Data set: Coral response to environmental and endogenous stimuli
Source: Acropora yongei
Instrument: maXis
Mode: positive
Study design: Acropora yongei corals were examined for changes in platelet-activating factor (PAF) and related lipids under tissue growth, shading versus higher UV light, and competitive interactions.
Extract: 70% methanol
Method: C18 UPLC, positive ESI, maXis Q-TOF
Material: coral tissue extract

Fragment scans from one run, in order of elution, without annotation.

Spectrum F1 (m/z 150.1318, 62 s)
91.053|17%;104.997|15%;107.071|18%;108.085|8%;116.929|20%;118.072|17%;120.080|49%;121.087|28%;
123.954|19%;134.096|100%;135.102|90%;135.180|5%;136.103|55%;136.947|21%;137.017|5%;148.116|17%;
150.130|44%

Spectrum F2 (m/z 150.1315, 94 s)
103.051|12%;103.065|7%;105.062|6%;107.069|12%;110.059|11%;120.082|19%;122.095|14%;134.096|54%;
134.940|10%;135.104|100%;135.125|12%;136.107|32%;138.948|13%;148.110|9%

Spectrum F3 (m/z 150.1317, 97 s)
95.072|8%;106.058|5%;107.071|18%;108.083|10%;117.931|12%;118.065|8%;119.075|4%;120.080|29%;
134.094|64%;135.035|10%;135.074|5%;135.104|100%;136.000|6%;136.105|12%;137.094|5%

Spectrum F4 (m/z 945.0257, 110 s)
309.165|67%;360.866|62%;459.848|56%;782.839|49%;786.769|51%;798.597|86%;798.699|62%;836.625|68%;
845.618|48%;850.689|78%;879.429|68%;922.834|41%;945.019|100%

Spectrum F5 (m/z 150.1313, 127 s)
90.974|9%;106.067|13%;107.073|15%;116.058|16%;116.926|7%;118.061|12%;120.078|17%;134.095|56%;
134.940|9%;135.103|100%;136.109|14%;138.948|12%

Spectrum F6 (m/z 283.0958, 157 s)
95.023|9%;101.945|8%;111.108|9%;129.093|4%;136.061|100%;137.056|10%;148.930|9%;149.136|9%;
151.116|7%;153.127|8%;156.928|7%;157.967|7%;169.022|7%;193.966|7%;200.058|8%;202.897|5%;
206.940|6%;207.097|5%;211.951|7%;214.083|9%;214.920|8%;215.197|7%;218.932|9%;219.089|5%;
221.926|9%;224.912|5%;229.903|6%;236.122|9%;244.902|7%;245.900|7%;246.887|6%;247.967|10%;
251.903|10%;270.920|5%;271.051|5%;281.180|5%

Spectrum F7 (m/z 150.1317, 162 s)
94.065|28%;105.030|14%;105.056|9%;106.060|8%;107.086|8%;108.078|15%;116.933|13%;118.104|7%;
119.073|9%;120.078|52%;121.085|11%;122.016|9%;122.095|11%;134.096|95%;134.935|13%;135.103|100%;
135.936|10%;136.105|37%;137.054|6%;146.092|7%

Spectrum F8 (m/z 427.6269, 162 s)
112.049|35%;129.105|17%;136.062|100%;148.054|15%;173.129|23%;183.156|14%;192.069|19%;214.071|22%;
216.085|14%;241.106|12%;243.080|20%;247.071|16%;267.130|16%;270.910|19%;296.250|12%;299.916|14%;
305.874|23%;309.151|12%;310.905|24%;318.845|14%;319.876|19%;320.866|21%;323.234|16%;324.151|16%;
354.959|22%;355.214|18%;359.043|19%;359.971|27%;367.219|15%;368.834|21%;392.931|16%;398.009|23%;
400.355|18%;410.219|18%;414.884|19%;425.166|16%

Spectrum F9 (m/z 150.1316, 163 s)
106.007|7%;106.081|5%;107.072|13%;115.050|5%;116.930|12%;119.075|5%;120.081|17%;123.894|5%;
134.095|51%;135.104|100%;136.106|21%;137.096|4%;137.112|5%;150.128|36%

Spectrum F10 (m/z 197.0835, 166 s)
96.998|12%;97.030|17%;111.961|17%;113.939|18%;116.929|18%;118.910|10%;118.927|13%;122.953|17%;
123.016|17%;134.935|18%;137.052|13%;138.952|49%;139.030|18%;140.951|24%;141.022|19%;145.040|5%;
156.960|100%;157.961|16%;158.969|11%;159.134|10%;166.968|20%;168.923|17%;169.019|22%;174.970|14%;
175.972|19%;176.984|5%;178.015|23%;179.154|11%;192.988|12%;194.917|19%;194.992|7%

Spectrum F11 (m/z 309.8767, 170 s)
102.091|21%;129.103|100%;144.066|18%;155.118|21%;175.114|21%;183.142|22%;196.114|18%;199.180|31%;
209.012|24%;209.121|18%;212.131|20%;213.129|20%;222.171|22%;226.155|20%;227.183|22%;231.094|18%;
239.165|20%;240.197|17%;243.981|21%;244.161|18%;248.108|22%;250.931|18%;251.136|21%;251.912|21%;
252.901|26%;257.199|25%;258.925|22%;263.900|18%;278.882|24%;281.887|20%;289.926|20%;290.181|23%;
291.158|19%;294.926|28%;301.675|25%;304.202|22%

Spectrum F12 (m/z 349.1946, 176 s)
101.108|84%;106.981|59%;110.070|68%;120.080|59%;121.884|66%;123.080|54%;133.019|86%;136.075|89%;
143.115|72%;148.076|54%;167.079|54%;173.127|61%;188.118|31%;207.094|88%;223.875|28%;237.080|42%;
237.107|55%;241.027|100%;245.865|70%;246.077|55%;247.068|76%;249.104|78%;251.155|39%;252.867|66%;
254.093|26%;254.236|31%;262.083|57%;269.114|39%;284.074|38%;296.932|51%;305.157|70%;308.902|66%;
309.896|91%;314.888|62%;328.119|50%;333.189|42%

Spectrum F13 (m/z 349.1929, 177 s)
112.987|72%;113.105|65%;129.098|61%;132.083|88%;134.947|63%;149.024|51%;151.123|63%;177.077|39%;
179.039|67%;181.080|63%;183.032|58%;188.112|55%;189.022|41%;194.995|52%;197.910|56%;199.920|83%;
209.095|58%;215.025|70%;226.075|84%;227.004|58%;245.868|88%;251.912|100%;252.861|72%;255.100|34%;
255.892|84%;258.167|54%;276.927|59%;279.923|77%;284.839|61%;288.887|58%;288.945|63%;289.121|63%;
289.903|65%;293.216|58%;307.850|55%;309.011|41%

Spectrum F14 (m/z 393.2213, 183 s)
101.946|66%;111.116|84%;112.083|70%;114.049|92%;115.087|61%;120.043|65%;127.084|69%;129.101|71%;
136.080|65%;152.049|81%;157.099|83%;162.110|92%;166.054|56%;167.143|91%;195.073|71%;196.145|56%;
202.002|66%;206.004|61%;227.147|64%;240.925|90%;255.968|66%;272.892|78%;285.205|69%;307.135|62%;
313.198|57%;333.839|61%;336.890|56%;337.215|77%;350.410|87%;372.889|57%;374.135|68%;374.870|65%;
383.715|78%;389.059|61%;389.090|100%;391.209|74%

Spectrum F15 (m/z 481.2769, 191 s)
103.053|49%;104.053|79%;104.106|49%;115.046|61%;161.123|64%;173.014|70%;175.146|53%;182.840|100%;
186.103|83%;195.120|54%;201.123|59%;225.156|55%;266.044|75%;269.127|53%;274.010|55%;276.927|52%;
292.950|79%;297.000|73%;301.130|69%;323.105|52%;324.151|69%;332.999|65%;335.065|70%;337.112|63%;
339.671|53%;345.218|51%;348.100|93%;365.124|49%;367.203|66%;380.113|49%;384.838|54%;389.663|89%;
397.235|70%;407.796|53%;407.848|61%;467.239|54%

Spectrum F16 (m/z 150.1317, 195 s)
92.055|8%;93.067|9%;94.065|8%;104.897|6%;105.054|9%;105.069|11%;106.062|9%;107.076|8%;
110.976|6%;115.053|6%;117.070|8%;118.067|6%;120.079|40%;122.113|8%;128.960|7%;133.060|8%;
134.096|57%;134.945|5%;134.979|7%;135.103|100%;136.001|7%;136.106|15%;137.162|4%;148.110|7%;
150.128|6%

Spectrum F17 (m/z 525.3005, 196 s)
110.072|86%;111.089|56%;157.132|60%;171.074|66%;182.134|66%;185.078|80%;221.096|74%;223.089|59%;
230.120|56%;265.091|56%;269.056|76%;275.056|99%;277.106|79%;279.124|67%;286.144|63%;288.864|100%;
295.087|50%;296.161|64%;313.167|51%;316.182|50%;329.154|69%;341.189|57%;344.882|81%;350.079|64%;
356.897|80%;363.932|76%;368.846|63%;374.655|74%;398.852|76%;413.268|56%;431.046|66%;434.533|66%;
454.211|53%;500.911|69%

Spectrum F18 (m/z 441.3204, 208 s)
101.945|14%;116.069|36%;117.075|16%;127.030|15%;141.011|10%;154.952|10%;157.171|15%;159.089|15%;
179.103|14%;185.166|100%;186.167|28%;186.837|14%;187.161|11%;192.895|14%;199.175|12%;213.160|49%;
214.160|13%;214.166|13%;225.073|12%;229.152|30%;241.925|12%;255.087|13%;276.319|14%;281.881|10%;
291.128|12%;292.910|11%;311.138|10%;313.174|14%;322.924|15%;337.175|11%;367.853|13%;381.163|13%;
391.218|16%;400.866|13%;439.188|12%;439.234|11%

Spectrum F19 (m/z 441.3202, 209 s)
93.070|7%;104.104|7%;114.056|7%;116.070|36%;117.075|7%;123.082|7%;125.022|8%;129.100|7%;
149.022|7%;157.167|8%;179.109|8%;185.092|7%;185.165|100%;186.169|23%;187.066|8%;197.078|7%;
209.078|7%;212.064|7%;213.159|37%;214.160|23%;229.155|12%;230.164|7%;244.137|7%;267.159|7%;
273.024|8%;285.999|9%;297.900|10%;301.352|9%;313.883|8%;338.123|7%;347.211|8%;349.912|9%;
351.112|7%;351.190|13%;359.839|8%;365.205|8%

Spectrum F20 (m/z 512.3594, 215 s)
116.071|19%;122.020|17%;135.000|22%;135.051|20%;137.101|22%;143.116|72%;165.048|18%;169.099|20%;
171.115|100%;199.179|21%;206.116|23%;210.055|19%;227.177|43%;229.149|21%;239.175|57%;240.175|17%;
241.179|18%;261.104|17%;283.118|17%;284.154|18%;284.194|60%;285.210|18%;293.131|20%;294.116|25%;
309.042|22%;343.191|20%;351.179|20%;354.240|17%;363.871|18%;370.886|20%;401.858|26%;435.811|19%;
455.259|17%;495.886|17%;503.828|20%;504.217|21%

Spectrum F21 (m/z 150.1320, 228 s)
64.909|5%;91.051|4%;106.063|22%;107.068|6%;108.078|4%;117.055|5%;118.060|5%;118.076|6%;
119.080|5%;120.080|24%;121.080|10%;134.095|59%;135.103|100%;136.106|8%;137.031|5%;137.070|5%;
137.105|4%

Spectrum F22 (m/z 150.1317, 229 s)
94.063|5%;107.072|11%;118.080|5%;119.072|11%;120.079|15%;124.016|5%;128.017|4%;134.095|31%;
135.103|100%;136.106|20%;144.985|4%;148.110|5%;150.130|14%

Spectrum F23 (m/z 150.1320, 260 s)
93.070|4%;116.934|5%;120.080|29%;134.096|46%;135.104|100%;136.105|11%;148.113|5%

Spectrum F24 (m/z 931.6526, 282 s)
222.255|5%;337.246|6%;412.284|43%;413.279|7%;414.290|4%;429.375|5%;430.294|66%;431.303|12%;
447.139|4%;448.303|41%;449.311|6%;450.321|6%;466.315|100%;467.322|16%;468.318|11%;504.910|5%;
511.276|5%;553.262|5%;649.217|4%;684.182|5%;732.896|5%

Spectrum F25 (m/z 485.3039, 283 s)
151.109|21%;155.066|27%;165.135|22%;174.102|21%;197.068|18%;199.150|19%;221.120|21%;240.095|21%;
261.954|18%;267.117|19%;269.136|18%;281.146|18%;290.147|18%;291.178|18%;306.173|20%;311.183|18%;
316.177|19%;333.203|22%;337.253|51%;352.885|18%;358.383|19%;367.143|22%;387.980|20%;394.139|21%;
400.917|22%;412.287|100%;413.283|33%;415.038|18%;419.061|19%;425.141|22%;430.289|39%;437.891|22%;
448.330|22%;467.291|28%;483.253|20%;483.292|27%

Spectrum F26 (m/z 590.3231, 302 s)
104.120|12%;109.066|12%;125.001|11%;140.020|10%;155.066|10%;184.072|100%;185.081|13%;186.078|12%;
201.124|13%;253.127|10%;255.119|14%;258.919|12%;272.104|10%;295.118|9%;303.158|9%;322.291|11%;
333.189|12%;349.075|12%;363.175|12%;368.086|9%;379.196|12%;387.867|9%;392.834|12%;405.304|12%;
419.294|11%;422.786|12%;427.077|11%;437.167|9%;439.217|9%;456.994|9%;459.226|11%;475.385|13%;
533.928|12%;534.783|9%;574.301|13%;590.319|14%

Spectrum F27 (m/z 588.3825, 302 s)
104.107|7%;105.108|8%;107.965|8%;123.038|8%;124.998|22%;141.094|7%;151.070|9%;158.964|8%;
179.143|7%;183.970|9%;184.072|100%;185.071|11%;189.137|7%;193.149|9%;209.077|9%;211.112|10%;
237.975|7%;257.151|8%;277.087|8%;279.171|7%;289.219|8%;300.920|8%;307.195|7%;331.267|8%;
338.895|7%;341.123|8%;349.272|9%;351.041|7%;382.979|8%;387.276|7%;406.303|10%;418.296|11%;
423.191|7%;431.237|7%;448.748|7%;494.965|8%

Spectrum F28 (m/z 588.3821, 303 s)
108.966|7%;129.050|8%;135.009|6%;139.075|9%;145.062|9%;171.108|6%;184.073|100%;185.076|15%;
203.110|8%;260.911|7%;263.121|7%;263.199|8%;273.168|7%;280.993|9%;289.137|9%;312.157|10%;
317.032|9%;323.134|7%;340.142|9%;342.148|8%;347.110|9%;363.166|7%;370.870|7%;405.282|7%;
406.297|7%;414.977|6%;441.312|8%;450.791|8%;453.156|7%;468.807|7%;471.504|11%;497.230|7%;
499.820|7%;524.035|6%;529.233|7%;543.261|8%

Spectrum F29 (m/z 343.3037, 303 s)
103.018|15%;107.042|20%;107.084|17%;123.120|11%;127.075|16%;129.071|13%;131.004|16%;137.136|14%;
141.093|13%;151.074|17%;159.079|19%;171.030|13%;180.980|11%;183.173|15%;188.927|21%;195.073|11%;
201.061|15%;202.076|15%;204.929|20%;212.911|14%;214.010|10%;220.907|13%;223.062|17%;228.066|20%;
231.090|10%;237.159|14%;238.221|10%;239.128|14%;240.232|100%;241.108|14%;241.231|12%;253.070|13%;
267.114|13%;267.159|11%;269.915|11%;281.103|13%

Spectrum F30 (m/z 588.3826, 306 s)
104.108|12%;124.997|12%;132.987|9%;152.047|12%;173.017|11%;175.146|10%;184.074|100%;185.073|9%;
203.045|15%;223.128|10%;239.033|10%;242.120|11%;246.078|9%;255.129|10%;289.023|10%;291.012|9%;
317.142|13%;317.248|9%;323.138|10%;339.137|10%;351.937|12%;372.970|11%;375.322|14%;389.166|11%;
405.299|10%;407.868|10%;431.221|9%;441.313|11%;462.773|15%;479.093|11%;485.137|9%;504.285|10%;
518.874|9%;555.783|11%;570.371|10%;586.289|11%

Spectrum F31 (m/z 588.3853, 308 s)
104.104|51%;105.106|13%;156.118|12%;177.162|15%;179.101|16%;184.072|100%;185.075|16%;185.125|20%;
263.118|12%;290.045|17%;301.228|16%;317.138|16%;331.254|27%;335.402|13%;343.107|13%;345.211|17%;
349.276|13%;354.390|20%;355.327|17%;358.259|14%;361.181|12%;363.169|16%;387.875|19%;404.840|18%;
405.295|12%;406.286|15%;410.018|13%;418.284|15%;425.815|12%;435.845|13%;446.828|15%;464.199|15%;
479.224|16%;541.236|15%;570.347|12%;571.364|14%

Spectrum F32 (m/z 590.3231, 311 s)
125.000|17%;157.020|17%;157.082|14%;161.000|13%;161.098|13%;163.108|11%;173.022|12%;179.157|15%;
184.073|100%;189.085|16%;193.022|17%;193.163|12%;200.002|16%;258.167|13%;289.215|20%;297.145|15%;
308.161|14%;330.105|13%;331.256|16%;335.216|18%;344.269|13%;349.276|13%;387.279|13%;405.299|30%;
406.307|21%;409.909|12%;414.969|19%;419.298|12%;423.191|15%;426.152|14%;445.083|12%;449.292|13%;
480.933|13%;508.315|12%;557.008|13%;587.349|12%

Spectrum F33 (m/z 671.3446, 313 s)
123.073|64%;177.098|63%;179.100|69%;187.003|87%;200.109|75%;206.019|63%;231.148|66%;255.119|84%;
260.131|58%;279.151|90%;292.157|63%;312.209|63%;325.130|60%;344.147|84%;349.316|58%;365.132|55%;
411.845|76%;419.114|55%;421.309|82%;427.229|67%;428.904|54%;441.961|70%;457.117|64%;459.000|52%;
471.102|100%;475.796|54%;476.278|82%;483.235|60%;483.266|67%;496.125|70%;500.283|52%;509.268|70%;
521.828|81%;549.294|78%;567.887|63%;638.324|79%

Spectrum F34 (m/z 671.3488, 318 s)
99.044|78%;106.056|61%;123.078|68%;155.063|71%;195.095|59%;233.192|62%;264.922|84%;314.994|56%;
339.202|61%;353.210|59%;357.084|65%;382.142|78%;383.934|70%;408.846|64%;411.203|58%;413.110|75%;
426.850|54%;445.054|56%;449.215|80%;451.222|55%;469.152|55%;491.080|91%;507.068|96%;510.256|80%;
513.947|58%;533.995|58%;536.477|84%;542.927|65%;551.212|70%;568.850|100%;574.818|56%;578.842|58%;
595.324|64%;606.353|70%;668.402|68%;669.333|67%

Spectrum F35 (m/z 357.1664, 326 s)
97.026|11%;105.069|20%;110.971|10%;131.000|22%;132.993|10%;133.103|10%;140.982|17%;147.031|36%;
148.119|12%;149.016|11%;156.035|100%;158.993|15%;161.070|13%;171.000|12%;173.033|12%;175.147|11%;
177.002|11%;191.035|23%;194.094|26%;195.103|13%;200.040|11%;201.009|26%;203.020|13%;219.017|13%;
219.051|60%;228.056|52%;237.060|27%;266.118|14%;275.121|23%;276.129|86%;277.133|12%;293.053|42%;
311.066|10%;313.145|21%;315.164|21%;333.175|19%

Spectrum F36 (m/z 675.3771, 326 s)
105.068|16%;109.099|15%;121.100|18%;127.036|20%;133.102|25%;135.080|16%;135.114|18%;137.094|19%;
145.046|36%;145.101|23%;147.115|23%;148.125|17%;149.095|18%;159.117|23%;161.130|39%;163.059|36%;
163.147|29%;171.119|22%;173.132|14%;175.147|46%;179.143|20%;189.128|15%;213.163|17%;215.181|49%;
216.184|18%;229.192|18%;239.175|33%;241.192|40%;242.198|16%;257.187|45%;259.203|100%;260.206|37%;
277.212|59%;333.241|17%;349.238|15%;351.254|41%

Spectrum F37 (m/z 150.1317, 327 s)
104.048|5%;107.072|13%;108.080|5%;120.080|24%;121.086|4%;122.090|6%;134.095|57%;134.984|4%;
135.103|100%;136.105|13%

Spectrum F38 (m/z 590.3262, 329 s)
104.103|6%;104.116|7%;107.962|6%;123.938|6%;147.082|6%;166.066|6%;173.017|10%;173.129|10%;
175.147|17%;176.149|6%;179.142|6%;184.072|89%;185.075|16%;186.076|10%;253.918|6%;271.217|6%;
281.212|6%;289.226|7%;295.216|6%;319.228|7%;331.264|26%;332.267|8%;357.281|7%;375.283|7%;
387.291|13%;388.290|6%;392.867|8%;401.829|7%;405.299|100%;406.302|23%;418.290|11%;468.259|7%;
487.263|6%;503.270|6%;572.290|8%;587.289|6%

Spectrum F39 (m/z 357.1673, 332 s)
76.015|28%;104.106|28%;107.092|34%;116.982|26%;131.000|55%;143.029|29%;147.031|30%;154.991|26%;
156.035|27%;158.994|37%;161.141|30%;168.037|30%;170.996|48%;173.010|41%;176.035|42%;183.045|26%;
191.035|64%;199.161|26%;219.050|28%;219.212|29%;222.068|29%;228.057|100%;229.056|56%;235.051|34%;
237.061|53%;260.211|26%;268.090|30%;274.146|35%;276.001|27%;276.132|93%;278.121|30%;293.057|39%;
309.172|33%;311.062|53%;315.162|39%;341.214|30%

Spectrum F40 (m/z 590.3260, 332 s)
106.050|19%;117.070|12%;147.118|18%;151.116|13%;173.024|31%;176.148|13%;179.141|18%;182.994|13%;
184.074|82%;203.175|12%;205.154|21%;215.162|12%;242.034|12%;244.049|12%;253.108|13%;260.056|18%;
290.218|12%;293.216|21%;331.261|49%;332.263|29%;335.183|12%;349.270|12%;350.284|14%;369.273|16%;
387.287|24%;388.292|14%;389.228|12%;405.302|100%;406.303|28%;418.298|37%;419.297|25%;422.082|12%;
485.265|32%;503.275|66%;504.262|16%;507.260|12%
